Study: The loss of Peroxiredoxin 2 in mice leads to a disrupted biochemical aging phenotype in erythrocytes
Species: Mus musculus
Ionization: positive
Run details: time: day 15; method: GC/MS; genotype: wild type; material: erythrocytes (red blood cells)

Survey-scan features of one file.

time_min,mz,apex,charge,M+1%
3.04,184.1,4.0e6,-,-
3.04,174.2,1.1e6,-,-
3.04,95.9,4.7e5,-,-
3.04,114.6,4.3e6,-,-
3.05,221.1,9.7e7,1,21
3.05,205.0,7.3e6,1,21
3.05,191.1,4.0e6,-,-
3.05,219.9,3.5e6,-,-
3.05,219.1,3.3e6,-,-
3.05,95.0,1.4e6,-,-
3.05,218.2,1.1e6,-,-
3.08,71.2,1.4e6,-,-
3.09,129.3,3.1e5,-,-
3.10,186.4,3.1e5,-,-
3.11,129.1,3.3e5,-,-
3.12,130.1,4.2e6,-,-
3.12,144.2,1.4e6,-,-
3.12,187.0,7.0e5,-,-
3.14,151.1,8.4e5,-,-
3.18,146.3,7.8e5,-,-
3.18,147.1,9.2e6,1,15
3.18,153.0,5.1e6,1,17
3.18,155.0,1.8e6,1,15
3.18,66.0,9.6e5,-,-
3.18,145.1,4.4e5,-,-
3.18,93.1,4.2e5,1,14
3.18,76.1,4.0e5,-,-
3.18,183.1,3.6e5,-,-
3.18,79.0,3.2e5,-,-
3.18,181.1,8.3e5,1,21
3.18,131.1,7.8e5,-,-
3.18,152.0,3.7e5,-,-
3.18,52.1,3.5e5,-,-
3.18,151.2,3.3e5,-,-
3.18,117.1,3.1e5,-,-
3.18,137.0,2.9e5,-,-
3.21,116.1,4.4e5,-,-
3.23,191.5,2.9e5,-,-
3.27,149.1,4.8e5,-,-
3.27,191.1,3.0e5,-,-
3.30,56.1,1.1e6,-,-
3.30,69.1,7.2e5,-,-
3.30,144.1,4.9e5,-,-
3.31,89.0,5.2e5,-,-
3.35,143.0,5.7e5,-,-
3.37,146.3,8.2e5,-,-
3.37,147.1,1.3e7,1,15
3.37,203.2,1.3e6,1,16
3.37,66.1,1.0e6,-,-
3.37,114.0,6.7e5,-,-
3.37,131.0,5.9e5,-,-
3.37,145.3,4.5e5,-,-
3.39,58.1,1.0e7,-,-
3.39,101.1,8.2e6,-,-
3.39,86.1,3.8e6,-,-
3.39,56.1,8.9e5,-,-
3.40,57.1,6.2e5,-,-
3.41,73.0,3.2e7,-,-
3.41,70.1,2.2e7,1,7
3.41,144.1,1.4e7,1,12
3.41,159.1,8.9e6,1,15
3.41,75.0,8.2e6,1,8
3.41,116.1,5.7e6,1,11
3.41,102.1,5.3e6,1,14
3.41,100.0,1.4e6,-,-
3.41,142.1,7.5e5,-,-
3.41,55.1,6.5e5,-,-
3.41,61.1,5.8e5,-,-
3.41,64.5,5.5e5,-,-
3.41,60.1,5.0e5,-,-
3.41,74.1,4.1e6,-,-
3.41,69.2,3.2e6,-,-
3.41,158.2,2.8e6,-,-
3.41,59.1,2.1e6,-,-
3.41,143.2,1.7e6,-,-
3.41,68.2,1.2e6,-,-
3.41,115.2,1.0e6,-,-
3.41,157.2,6.2e5,-,-
3.41,131.1,6.0e5,-,-
3.41,54.1,4.0e5,-,-
3.45,130.1,5.7e6,1,13
3.45,158.2,8.8e5,-,-
3.45,59.1,6.3e5,-,-
3.45,128.8,3.3e5,-,-
3.49,99.1,1.1e6,-,-
3.49,79.3,3.1e5,-,-
3.50,174.1,2.5e7,1,19
3.50,100.0,2.0e7,1,11
3.50,73.0,1.8e7,1,9
3.50,59.1,6.8e6,1,9
3.50,86.1,3.9e6,1,12
3.50,173.2,2.4e6,-,-
3.50,130.1,1.9e6,-,-
3.50,189.2,1.1e6,-,-
3.50,131.1,9.8e5,-,-
3.50,117.1,9.7e5,-,-
3.50,172.2,9.6e5,-,-
3.50,58.1,8.5e5,-,-
3.50,172.7,6.7e5,-,-
3.50,114.1,6.2e5,-,-
3.50,116.0,5.5e5,-,-
3.50,158.2,3.3e5,-,-
3.50,190.3,2.9e5,-,-
3.50,72.0,1.4e6,-,-
3.50,85.1,5.4e5,-,-
3.51,111.8,3.2e5,-,-
3.52,56.1,1.7e7,1,4
3.52,71.1,6.8e6,-,-
3.52,113.1,5.0e6,-,-
3.52,70.1,2.5e6,-,-
3.52,54.1,7.6e5,-,-
3.52,112.3,6.5e5,-,-
3.53,163.0,1.6e6,1,18
3.55,171.0,2.7e6,1,20
3.55,78.1,3.0e5,-,-
3.56,73.0,9.7e7,1,8
3.56,144.1,8.4e7,1,12
3.56,158.1,2.7e7,1,14
3.56,59.1,1.2e7,1,8
3.56,102.1,5.5e6,1,9
3.56,70.1,4.8e6,-,-
3.56,100.1,4.8e6,-,-
3.56,71.8,4.1e6,-,-
3.56,142.2,3.8e6,-,-
3.56,58.1,2.5e6,-,-
3.56,98.1,2.4e6,-,-
3.56,57.1,2.3e6,-,-
3.56,56.1,2.2e6,-,-
3.56,86.1,2.2e6,-,-
3.56,114.1,1.8e6,-,-
3.56,55.1,1.7e6,-,-
3.56,157.0,1.4e6,-,-
3.56,84.1,1.3e6,-,-
3.56,156.3,1.1e6,-,-
3.56,128.1,1.0e6,-,-
3.56,101.1,9.9e5,-,-
3.56,69.1,8.3e5,-,-
3.56,141.4,7.4e5,-,-
3.56,116.1,6.9e5,-,-
3.56,64.2,6.7e5,-,-
3.56,173.2,6.6e5,1,20
3.56,130.2,5.9e5,-,-
3.56,85.1,5.2e5,-,-
3.56,54.1,4.5e5,-,-
3.56,115.1,4.4e5,-,-
3.56,87.1,4.4e5,-,-
3.56,68.1,4.1e5,-,-
3.56,129.3,3.5e5,-,-
3.56,53.1,3.0e5,-,-
3.56,143.0,4.7e6,-,-
3.56,99.3,1.1e6,-,-
3.56,64.6,8.3e5,-,-
3.63,105.1,3.0e5,1,10
3.66,72.1,4.7e6,-,-
3.66,87.1,3.8e6,1,6
3.66,58.1,3.6e6,-,-
3.66,74.1,9.6e5,-,-
3.66,55.1,3.8e5,-,-
3.67,86.1,3.3e5,-,-
3.67,71.1,3.0e5,-,-
3.67,130.1,5.8e6,1,14
3.67,158.1,1.2e6,1,15
3.67,116.1,5.4e5,-,-
3.67,56.1,3.0e5,-,-
3.67,75.0,9.9e5,-,-
3.67,59.1,7.5e5,1,10
3.67,129.1,5.5e5,-,-
3.69,281.1,2.2e6,-,-
3.69,282.1,7.7e5,-,-
3.69,283.1,4.6e5,1,21
3.69,265.1,3.0e5,-,-
3.72,73.0,1.4e7,1,8
3.72,221.1,1.3e7,1,24
3.72,263.2,1.4e6,1,24
3.72,219.9,1.2e6,-,-
3.72,133.1,9.1e5,-,-
3.72,205.1,8.8e5,-,-
3.72,175.1,8.6e5,1,22
3.72,191.1,5.1e5,-,-
3.72,262.2,5.1e5,-,-
3.72,131.1,4.3e5,-,-
3.72,59.1,4.1e5,-,-
3.72,189.1,4.0e5,-,-
3.72,174.1,3.2e5,-,-
3.76,72.4,6.2e5,-,-
3.88,86.1,1.6e6,1,8
3.88,69.0,7.0e5,-,-
3.88,183.2,4.7e5,1,11
3.88,126.0,3.5e5,1,14
3.88,57.2,3.2e5,-,-
3.88,58.1,6.1e6,1,5
3.88,72.1,1.6e6,-,-
3.88,115.1,1.3e6,1,11
3.88,56.1,5.6e5,-,-
3.88,71.3,3.4e5,-,-
3.89,100.1,2.9e5,-,-
3.90,281.1,3.6e5,-,-
3.90,120.0,3.2e5,1,11
3.91,105.1,3.0e5,1,11
4.08,168.1,3.7e5,-,-
4.08,150.1,3.4e5,-,-
4.08,73.0,1.6e7,1,8
4.08,147.1,1.2e7,1,15
4.08,174.1,2.6e6,1,15
4.08,262.1,2.5e6,1,26
4.08,77.0,2.4e6,1,10
4.08,151.1,2.2e6,1,18
4.08,72.1,1.8e6,-,-
4.08,100.0,1.4e6,1,14
4.08,266.1,1.1e6,1,23
4.08,131.0,9.3e5,-,-
4.08,221.1,7.7e5,1,21
4.08,145.9,7.3e5,-,-
4.08,158.1,4.9e5,1,16
4.08,133.0,4.6e5,-,-
4.08,59.1,4.2e5,-,-
4.08,117.0,4.1e5,-,-
4.08,76.1,3.8e5,-,-
4.08,71.2,3.3e5,-,-
4.08,224.2,3.0e5,1,20
4.08,145.2,4.6e5,-,-
4.15,207.1,1.1e6,1,17
4.22,86.1,9.8e5,1,6
4.31,207.1,9.1e5,-,-
4.34,174.1,1.8e6,1,18
4.34,130.1,1.8e6,-,-
4.34,100.0,3.1e5,-,-
4.36,219.1,1.0e6,1,21
4.36,66.9,4.6e5,-,-
4.36,71.1,4.2e5,-,-
4.36,73.0,3.2e7,1,10
4.36,147.1,2.6e7,1,15
4.36,117.0,2.1e7,1,9
4.36,191.2,4.1e6,-,-
4.36,190.2,3.1e6,-,-
4.36,66.1,2.7e6,-,-
4.36,72.1,2.6e6,-,-
4.36,133.1,1.6e6,1,13
4.36,59.1,1.4e6,-,-
4.36,131.0,1.3e6,-,-
4.36,192.2,1.2e6,-,-
4.36,88.1,1.0e6,-,-
4.36,145.1,8.0e5,-,-
4.36,58.1,7.0e5,-,-
4.36,55.1,6.3e5,-,-
4.36,101.0,6.0e5,-,-
4.36,115.2,5.7e5,-,-
4.36,189.3,5.2e5,-,-
4.36,52.1,4.1e5,-,-
4.36,188.2,3.5e5,-,-
4.36,61.1,3.4e5,-,-
4.36,193.2,3.2e5,1,10
4.36,70.1,3.0e5,-,-
4.36,87.1,2.9e5,-,-
4.37,116.3,1.8e6,-,-
4.37,146.2,1.5e6,-,-
4.43,221.1,3.5e5,1,24
4.46,103.1,4.0e5,-,-
4.46,74.0,3.6e5,-,-
4.47,192.1,6.7e5,1,15
4.47,72.0,4.9e5,-,-
4.50,75.0,5.7e5,-,-
4.50,160.1,4.1e5,1,11
4.61,147.1,1.3e6,1,14
4.69,203.0,3.1e5,1,21
4.69,143.1,3.1e6,1,16
4.69,75.0,1.2e6,-,-
4.69,188.1,6.2e5,1,20
4.69,70.1,6.0e5,-,-
4.69,59.1,4.2e5,-,-
4.73,86.1,4.9e7,1,6
4.73,73.0,2.1e7,1,9
4.73,77.0,6.8e6,1,11
4.73,85.1,6.4e6,-,-
4.73,198.1,6.1e6,1,12
4.73,58.1,3.9e6,-,-
4.73,72.1,3.4e6,-,-
4.73,127.1,1.6e6,1,9
4.73,84.2,1.4e6,-,-
4.73,69.0,9.8e5,-,-
4.73,130.1,9.6e5,-,-
4.73,71.1,8.8e5,-,-
4.73,170.1,8.7e5,1,12
4.73,76.1,8.0e5,-,-
4.73,255.2,6.4e5,1,11
4.73,113.1,3.7e5,-,-
4.73,63.1,3.1e5,-,-
4.73,56.1,3.6e6,-,-
4.73,57.1,2.5e6,-,-
4.73,70.1,2.1e6,-,-
4.73,120.0,1.5e6,1,9
4.73,197.2,8.0e5,-,-
4.73,83.7,6.3e5,-,-
4.73,59.1,6.1e5,-,-
4.73,55.1,5.6e5,-,-
4.75,116.1,7.1e6,1,11
4.75,147.1,1.8e6,1,16
4.75,190.2,4.0e5,-,-
4.76,146.2,2.8e5,-,-
4.77,72.5,6.6e5,-,-
4.77,170.0,5.3e5,1,18
4.85,81.1,5.4e5,-,-
4.86,75.0,8.2e5,-,-
4.86,55.1,7.9e5,-,-
4.86,82.1,7.8e5,-,-
4.86,67.0,6.8e5,1,12
4.86,83.1,3.1e5,-,-
4.86,59.1,3.1e5,-,-
4.88,72.3,3.5e5,-,-
4.89,143.1,1.8e6,-,-
4.89,70.1,3.8e5,-,-
4.89,188.1,3.5e5,-,-
4.89,144.2,3.5e5,-,-
4.89,56.1,3.0e5,-,-
4.92,206.6,3.1e5,-,-
4.92,73.0,3.7e6,-,-
4.92,102.1,3.2e6,1,11
4.92,147.1,1.7e6,1,16
4.92,101.1,3.3e5,-,-
4.92,72.0,3.2e5,-,-
5.01,72.2,4.6e5,-,-
5.01,74.1,3.0e5,-,-
5.02,130.2,5.9e5,-,-
5.02,75.0,5.7e5,-,-
5.02,188.1,4.6e5,-,-
5.02,174.1,3.4e5,1,21
5.04,267.1,4.2e5,1,21
5.13,191.2,5.8e5,-,-
5.22,72.2,2.9e5,-,-
5.31,281.1,2.9e5,1,30
5.32,148.2,1.4e6,1,14
5.32,147.1,1.3e6,-,-
5.32,90.0,3.5e5,-,-
5.32,91.1,3.9e6,-,-
5.32,92.1,2.0e6,1,10
5.32,77.0,4.9e5,-,-
5.32,65.1,4.6e5,-,-
5.32,78.1,3.9e5,-,-
5.32,105.1,3.6e5,1,15
5.39,241.1,4.5e5,1,20
5.42,72.1,3.7e5,-,-
5.42,261.2,2.9e5,1,19
5.42,73.0,5.9e6,1,9
5.42,221.1,1.7e6,1,25
5.42,147.1,1.5e6,1,16
5.42,225.1,6.5e5,1,15
5.42,248.1,5.9e5,1,21
5.42,336.2,4.8e5,1,23
5.42,151.1,3.1e5,1,16
5.42,245.1,3.0e5,-,-
5.45,126.0,1.3e6,1,14
5.45,71.1,7.2e5,-,-
5.45,70.1,5.8e5,-,-
5.45,99.1,5.4e5,-,-
5.45,56.1,6.9e5,-,-
5.45,84.1,3.8e5,-,-
5.46,126.2,1.1e6,-,-
5.46,125.5,4.0e5,-,-
5.56,207.1,8.2e5,-,-
5.56,72.1,3.2e5,-,-
5.56,73.0,4.5e6,1,8
5.56,221.1,2.2e6,-,-
5.56,225.1,1.3e6,1,22
5.56,222.1,6.7e5,-,-
5.56,77.0,5.6e5,-,-
5.56,223.1,3.9e5,-,-
5.56,224.2,3.6e5,-,-
5.57,248.1,6.5e5,1,18
5.57,188.2,2.9e5,-,-
5.63,147.1,2.1e6,1,19
5.63,103.1,4.5e5,1,13
5.63,192.1,4.5e5,-,-
5.63,151.1,4.4e5,1,17
5.63,174.1,4.4e5,1,17
5.63,72.1,3.6e5,-,-
5.64,73.0,4.1e6,1,11
5.70,100.1,8.2e5,1,9
5.80,211.1,3.1e5,-,-
5.82,174.2,8.6e5,1,13
5.99,147.1,1.4e6,1,18
5.99,189.2,6.7e5,1,20
6.03,192.2,3.1e5,-,-
6.19,298.0,9.2e6,-,-
6.19,297.6,6.4e6,-,-
6.19,313.1,1.9e6,-,-
6.19,312.0,8.3e5,-,-
6.19,282.3,4.9e5,-,-
6.19,281.8,4.8e5,-,-
6.19,130.1,4.0e5,-,-
6.19,253.0,3.7e5,-,-
6.19,299.1,1.7e8,1,22
6.19,73.0,6.1e7,1,8
6.19,314.1,1.8e7,1,29
6.19,133.0,1.0e7,1,17
6.19,283.1,8.9e6,1,25
6.19,211.0,8.0e6,1,14
6.19,207.1,7.8e6,1,25
6.19,147.1,5.9e6,1,16
6.19,193.0,5.6e6,1,20
6.19,191.1,4.7e6,-,-
